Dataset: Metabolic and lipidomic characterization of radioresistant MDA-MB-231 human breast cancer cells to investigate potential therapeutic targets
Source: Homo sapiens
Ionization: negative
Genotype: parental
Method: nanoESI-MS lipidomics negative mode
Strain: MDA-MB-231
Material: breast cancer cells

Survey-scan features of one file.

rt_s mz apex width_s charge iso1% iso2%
1 615.6 4.6e3 2 - - -
1 749.5 2.8e3 1 - - -
1 630.0 3.1e3 1 - - -
1 591.5 2.6e3 2 - - -
1 759.5 5.7e3 10 - - -
1 1013.0 2.2e3 1 - - -
2 609.6 4.2e3 6 - - -
2 556.8 3.7e3 11 - - -
2 833.6 2.9e3 1 - - -
2 540.3 2.8e3 2 - - -
2 834.1 2.4e3 4 - - -
2 1060.7 2.3e3 3 - - -
2 596.4 4.5e3 1 - - -
2 590.1 4.3e3 7 - - -
2 484.4 2.5e3 1 - - -
2 1062.2 2.5e3 6 - - -
2 1065.3 2.2e3 1 - - -
2 784.8 2.8e3 1 - - -
2 750.7 2.6e3 2 - - -
2 889.8 3.2e3 1 1 55 -
2 836.8 2.6e3 1 - - -
2 1038.1 2.5e3 15 - - -
2 719.4 2.4e3 2 - - -
2 1053.9 2.3e3 1 - - -
2 872.5 2.3e3 2 - - -
2 576.1 3.4e3 10 - - -
2 775.5 2.6e3 3 - - -
2 1062.5 2.4e3 4 - - -
3 614.0 4.3e3 15 - - -
3 538.6 3.7e3 4 - - -
3 784.9 3.3e3 3 - - -
3 1069.6 2.4e3 3 - - -
3 534.4 5.2e3 2 - - -
3 748.6 4.3e3 7 - - -
3 639.6 2.9e3 4 - - -
3 549.1 2.8e3 3 - - -
3 1099.1 2.5e3 1 - - -
3 625.9 2.4e3 8 - - -
3 1028.6 2.3e3 3 - - -
3 861.6 3.8e3 3 - - -
3 783.3 2.4e3 4 - - -
3 570.1 2.3e3 3 - - -
3 550.1 3.1e3 1 - - -
3 789.3 4.9e3 2 - - -
3 558.1 3.6e3 5 - - -
3 1040.4 2.7e3 10 - - -
3 557.8 2.6e3 2 - - -
3 793.6 2.2e3 1 - - -
3 747.8 4.1e3 1 - - -
3 889.6 3.1e3 8 - - -
3 589.7 2.7e3 3 - - -
3 805.4 2.6e3 1 - - -
3 810.5 2.6e3 1 - - -
3 599.9 3.8e3 3 - - -
3 615.5 3.6e3 2 - - -
3 1067.8 2.4e3 5 - - -
3 817.7 2.2e3 3 - - -
4 508.7 4.1e3 4 - - -
4 816.4 2.5e3 6 - - -
4 774.5 2.4e3 4 - - -
4 580.8 2.8e3 1 - - -
4 642.1 2.6e3 3 - - -
4 539.9 2.4e3 4 - - -
4 775.8 2.3e3 1 - - -
4 586.3 5.7e3 1 - - -
4 560.5 4.9e3 8 - - -
4 575.8 2.9e3 2 - - -
4 746.6 2.3e3 1 - - -
4 596.1 5.7e3 6 - - -
4 565.7 4.5e3 2 - - -
4 785.1 3.6e3 1 - - -
4 833.4 3.3e3 7 - - -
4 762.3 2.6e3 5 - - -
4 540.3 2.8e3 2 - - -
4 533.1 2.6e3 6 - - -
4 837.4 2.4e3 4 - - -
4 792.6 2.3e3 4 - - -
4 818.5 4.1e3 2 - - -
4 790.4 4.0e3 3 - - -
4 775.5 2.8e3 3 - - -
4 639.2 2.3e3 10 - - -
4 846.5 2.2e3 4 - - -
4 766.5 2.2e3 6 - - -
4 553.2 2.4e3 4 - - -
5 721.6 2.4e3 6 - - -
5 580.7 2.2e3 1 - - -
5 616.4 4.7e3 2 - - -
5 607.3 3.4e3 2 - - -
5 592.4 3.3e3 2 - - -
5 622.3 3.1e3 3 - - -
5 805.4 2.9e3 4 - - -
5 747.2 2.4e3 1 - - -
5 807.3 4.4e3 3 - - -
5 591.8 3.0e3 2 - - -
5 1014.5 2.4e3 2 - - -
5 577.8 3.9e3 4 - - -
5 593.0 3.2e3 4 - - -
5 579.9 2.7e3 2 - - -
5 886.5 5.8e3 7 - - -
5 758.2 4.0e3 5 - - -
5 750.6 2.5e3 3 - - -
5 746.5 2.4e3 4 - - -
5 1068.5 2.4e3 2 - - -
5 718.6 4.3e3 9 - - -
5 566.8 3.8e3 5 - - -
5 844.5 2.6e3 4 - - -
5 589.7 2.3e3 2 - - -
6 583.9 5.3e3 8 - - -
6 807.4 4.4e3 1 - - -
6 583.6 3.1e3 1 - - -
6 861.6 3.9e3 5 - - -
6 640.0 3.2e3 7 - - -
6 558.2 3.1e3 6 - - -
6 510.7 3.0e3 1 - - -
6 804.4 2.2e3 3 - - -
6 759.1 4.5e3 7 - - -
6 600.3 3.1e3 4 - - -
6 864.6 2.8e3 5 - - -
6 832.0 2.5e3 8 - - -
6 631.3 2.3e3 3 - - -
6 774.5 3.3e3 8 - - -
6 591.0 3.0e3 11 - - -
6 838.5 2.4e3 8 - - -
6 748.6 4.3e3 3 - - -
6 551.1 3.4e3 6 - - -
6 568.6 3.4e3 1 - - -
6 607.6 3.0e3 5 - - -
6 1065.9 2.3e3 2 - - -
6 537.9 3.8e3 3 - - -
6 632.5 2.9e3 3 - - -
6 719.6 3.5e3 4 - - -
6 864.5 3.4e3 7 - - -
6 1012.5 2.7e3 2 1 74 -
6 1084.4 2.5e3 3 - - -
6 511.0 5.2e3 6 - - -
6 835.5 4.9e3 4 - - -
6 790.3 4.2e3 6 - - -
6 747.3 4.1e3 1 - - -
6 718.4 3.4e3 3 - - -
6 775.5 3.0e3 4 - - -
6 634.1 2.3e3 5 - - -
7 581.9 4.4e3 3 - - -
7 535.7 4.0e3 2 - - -
7 833.9 2.7e3 1 - - -
7 1039.2 2.9e3 4 - - -
7 749.6 2.3e3 7 - - -
7 637.1 2.2e3 3 - - -
7 539.0 4.8e3 12 - - -
7 888.6 4.2e3 7 - - -
7 810.2 3.0e3 7 - - -
7 762.4 2.9e3 5 - - -
7 1064.7 2.7e3 5 - - -
7 777.5 2.3e3 4 - - -
7 512.2 2.5e3 8 - - -
7 580.9 3.1e3 9 - - -
7 750.5 2.5e3 1 - - -
7 1035.7 2.3e3 3 - - -
7 621.9 2.3e3 11 - - -
7 566.4 5.7e3 1 - - -
7 613.0 3.8e3 8 - - -
7 833.6 3.2e3 4 - - -
7 746.7 2.7e3 2 - - -
7 812.5 2.5e3 6 - - -
7 533.9 2.4e3 5 - - -
7 595.2 5.4e3 10 - - -
7 509.1 4.9e3 8 - - -
7 1066.0 3.0e3 5 - - -
7 776.6 2.9e3 8 - - -
7 812.4 2.6e3 5 - - -
7 837.5 2.6e3 10 - - -
7 818.6 4.5e3 2 - - -
7 718.7 4.0e3 2 - - -
7 640.1 3.6e3 5 - - -
7 589.2 3.5e3 6 - - -
7 758.3 3.5e3 5 - - -
7 598.1 3.3e3 5 - - -
7 599.9 2.7e3 6 - - -
7 831.1 2.6e3 1 - - -
7 862.7 2.6e3 6 - - -
7 1065.0 2.5e3 10 - - -
7 814.5 2.4e3 2 - - -
7 639.5 2.3e3 5 - - -
8 747.6 5.4e3 6 - - -
8 538.9 4.5e3 4 - - -
8 508.5 3.3e3 4 - - -
8 579.2 3.2e3 9 - - -
8 591.3 2.9e3 5 - - -
8 1067.9 2.7e3 18 - - -
8 809.0 4.5e3 5 - - -
8 593.2 3.3e3 9 - - -
8 633.1 2.9e3 5 - - -
8 1062.3 2.8e3 4 - - -
8 576.9 2.8e3 9 - - -
8 552.5 2.4e3 1 - - -
8 576.8 2.3e3 7 - - -
8 1038.7 2.3e3 6 - - -
8 807.2 4.8e3 2 - - -
8 789.1 4.8e3 4 - - -
8 806.5 3.7e3 8 - - -
8 613.6 3.2e3 11 - - -
8 631.8 2.7e3 8 - - -
8 1062.4 2.7e3 7 - - -
8 512.1 2.5e3 9 - - -
8 883.6 2.4e3 5 - - -
8 626.5 2.3e3 3 - - -
8 745.6 2.3e3 5 - - -
8 1041.6 2.3e3 4 - - -
8 594.9 4.4e3 3 - - -
8 589.0 3.8e3 9 - - -
8 534.0 3.3e3 5 - - -
8 540.3 3.3e3 3 - - -
8 630.9 3.3e3 10 - - -
8 605.9 2.3e3 5 - - -
8 582.5 5.3e3 11 - - -
8 758.1 4.9e3 10 - - -
8 588.2 4.5e3 9 - - -
8 613.1 4.1e3 11 - - -
8 539.4 3.8e3 2 - - -
8 606.7 3.5e3 4 - - -
8 1065.5 3.0e3 7 1 87 -
8 630.6 2.5e3 2 - - -
8 578.1 5.2e3 4 - - -
8 761.5 4.7e3 2 - - -
8 560.0 4.1e3 11 - - -
8 484.3 2.4e3 7 - - -
8 590.7 2.4e3 5 - - -
8 510.3 2.3e3 3 - - -
8 872.4 2.3e3 2 1 72 -
8 612.1 5.5e3 20 - - -
8 615.4 3.5e3 2 - - -
8 597.1 3.1e3 6 - - -
8 750.5 2.6e3 5 - - -
8 844.5 2.4e3 3 - - -
8 624.2 2.8e3 5 - - -
8 642.1 2.7e3 7 - - -
8 533.0 2.4e3 5 - - -
8 1063.6 2.3e3 7 - - -
8 816.3 2.2e3 10 - - -
8 636.0 2.2e3 11 - - -
9 561.8 5.3e3 2 - - -
9 818.4 5.1e3 7 - - -
9 608.4 5.0e3 1 - - -
9 612.0 4.8e3 9 - - -
9 510.9 4.2e3 2 - - -
9 836.5 4.1e3 6 - - -
9 567.8 4.1e3 2 - - -
9 632.2 3.4e3 7 - - -
9 597.7 2.9e3 5 - - -
9 635.1 2.6e3 8 - - -
9 536.4 5.6e3 3 - - -
9 835.7 4.8e3 1 - - -
9 550.1 3.9e3 7 - - -
9 510.2 2.8e3 10 - - -
9 774.7 2.6e3 4 - - -
9 1038.6 2.6e3 7 - - -
9 1063.1 2.2e3 7 - - -
9 861.7 4.0e3 3 - - -
9 641.3 2.9e3 6 - - -
9 775.6 2.9e3 4 - - -
9 617.5 2.5e3 5 - - -
9 792.5 2.3e3 3 - - -
9 745.6 2.2e3 6 - - -
9 863.6 5.2e3 7 1 54 -
9 784.2 4.0e3 7 - - -
9 579.7 2.5e3 2 - - -
9 785.0 4.7e3 3 - - -
9 719.6 2.8e3 5 - - -
9 631.1 2.5e3 3 - - -
9 575.5 2.4e3 6 - - -
9 534.3 4.1e3 3 - - -
9 776.5 3.2e3 2 - - -
9 626.2 2.9e3 4 - - -
9 592.1 4.8e3 9 - - -
9 861.6 4.0e3 2 - - -
9 804.4 2.4e3 9 - - -
10 886.6 4.6e3 7 - - -
10 592.0 4.0e3 2 - - -
10 1065.3 2.6e3 8 - - -
10 599.8 3.8e3 11 - - -
10 836.7 3.6e3 4 - - -
10 560.4 3.6e3 1 - - -
10 538.5 3.4e3 1 - - -
10 648.1 2.6e3 2 - - -
10 777.4 2.5e3 8 - - -
10 857.6 2.3e3 8 1 62 -
10 539.0 5.2e3 9 - - -
10 591.2 3.1e3 5 - - -
10 597.0 3.0e3 6 - - -
10 642.3 2.7e3 5 - - -
10 586.4 5.7e3 3 - - -
10 790.4 4.3e3 11 1 67 -
10 550.4 3.1e3 2 - - -
10 608.4 5.7e3 16 - - -
10 511.2 4.7e3 9 - - -
10 589.8 3.0e3 5 - - -
10 623.1 2.4e3 4 - - -
10 766.5 2.3e3 8 - - -
10 757.5 2.7e3 4 - - -
10 540.5 2.7e3 1 - - -
10 790.2 3.5e3 4 - - -
10 1066.8 2.5e3 3 - - -
10 533.1 2.5e3 8 - - -
10 577.7 3.7e3 2 - - -
10 750.6 2.5e3 5 - - -
10 883.6 2.5e3 5 - - -
11 762.7 2.7e3 7 1 52 -
11 1012.6 2.5e3 8 - - -
11 618.8 2.4e3 12 - - -
11 604.1 2.2e3 2 - - -
11 721.7 2.2e3 2 - - -
11 558.4 4.0e3 10 - - -
11 580.2 3.9e3 12 - - -
11 1037.5 2.4e3 4 - - -
11 609.7 4.5e3 4 - - -
11 552.1 4.0e3 11 - - -
11 607.8 4.0e3 2 - - -
11 864.7 3.8e3 6 - - -
11 630.4 2.7e3 7 - - -
11 816.4 2.6e3 10 - - -
11 722.6 2.5e3 7 - - -
11 759.4 5.2e3 6 - - -
11 577.1 2.6e3 3 - - -
11 534.6 5.3e3 2 - - -
11 748.6 3.9e3 5 - - -
11 550.0 3.5e3 4 - - -
11 810.4 2.8e3 5 - - -
11 889.8 2.5e3 2 - - -
11 774.6 2.5e3 3 - - -
11 746.5 2.4e3 7 - - -
11 1040.6 2.8e3 7 - - -
11 719.6 2.7e3 3 - - -
11 578.1 5.4e3 5 - - -
11 582.1 4.2e3 6 - - -
11 806.8 4.1e3 7 - - -
12 863.7 5.6e3 4 - - -
12 718.8 3.1e3 1 - - -
12 510.7 2.7e3 1 - - -
12 617.3 2.7e3 1 - - -
12 831.1 2.7e3 12 - - -
12 1030.8 2.3e3 3 - - -
12 600.0 3.0e3 10 - - -
12 633.1 2.5e3 6 - - -
12 638.1 2.4e3 5 - - -
12 593.4 3.2e3 3 - - -
12 597.1 3.7e3 5 - - -
12 1040.6 3.0e3 6 - - -
12 629.9 2.3e3 3 - - -
12 835.5 5.6e3 7 - - -
12 511.7 3.2e3 6 - - -
12 621.3 2.6e3 5 - - -
12 511.0 4.6e3 5 - - -
12 861.5 4.3e3 4 - - -
12 630.8 3.4e3 3 - - -
12 540.0 3.0e3 6 - - -
12 1088.8 2.7e3 1 - - -
12 911.7 2.3e3 2 - - -
12 834.5 4.0e3 11 - - -
12 600.3 3.1e3 2 - - -
12 633.0 2.8e3 4 - - -
12 1087.4 2.2e3 5 - - -
12 748.6 4.9e3 4 - - -
12 590.2 4.3e3 7 - - -
12 588.9 3.8e3 9 - - -
12 624.1 3.0e3 11 - - -
12 581.8 2.6e3 2 - - -
12 844.3 2.3e3 6 - - -
13 776.6 4.0e3 4 - - -
13 804.5 3.4e3 1 - - -
13 865.5 3.1e3 6 - - -
13 1039.2 2.5e3 5 - - -
13 509.1 5.7e3 6 - - -
13 606.7 3.7e3 2 - - -
13 836.1 3.3e3 3 - - -
13 836.9 3.2e3 2 - - -
13 537.8 2.8e3 1 - - -
13 1065.8 2.4e3 1 - - -
13 811.4 2.3e3 5 - - -
13 632.1 3.5e3 7 - - -
13 883.5 3.1e3 3 - - -
13 862.6 2.7e3 6 - - -
13 775.4 2.5e3 2 - - -
13 551.4 2.5e3 1 - - -
13 812.0 2.4e3 10 - - -
13 778.5 2.3e3 10 - - -
13 815.6 2.2e3 1 - - -
13 836.5 4.5e3 4 - - -
13 789.0 4.2e3 2 - - -
13 838.5 3.4e3 1 - - -
13 558.0 3.3e3 4 - - -
13 835.1 2.9e3 1 - - -
13 576.4 2.5e3 1 - - -
13 593.4 4.4e3 4 - - -
13 587.9 4.0e3 11 - - -
13 569.1 3.5e3 6 1 51 -
13 1038.2 2.9e3 6 - - -
13 831.6 2.9e3 3 - - -
13 635.0 2.3e3 8 - - -
13 576.1 4.0e3 10 - - -
13 889.6 3.4e3 13 - - -
13 510.3 2.7e3 10 - - -
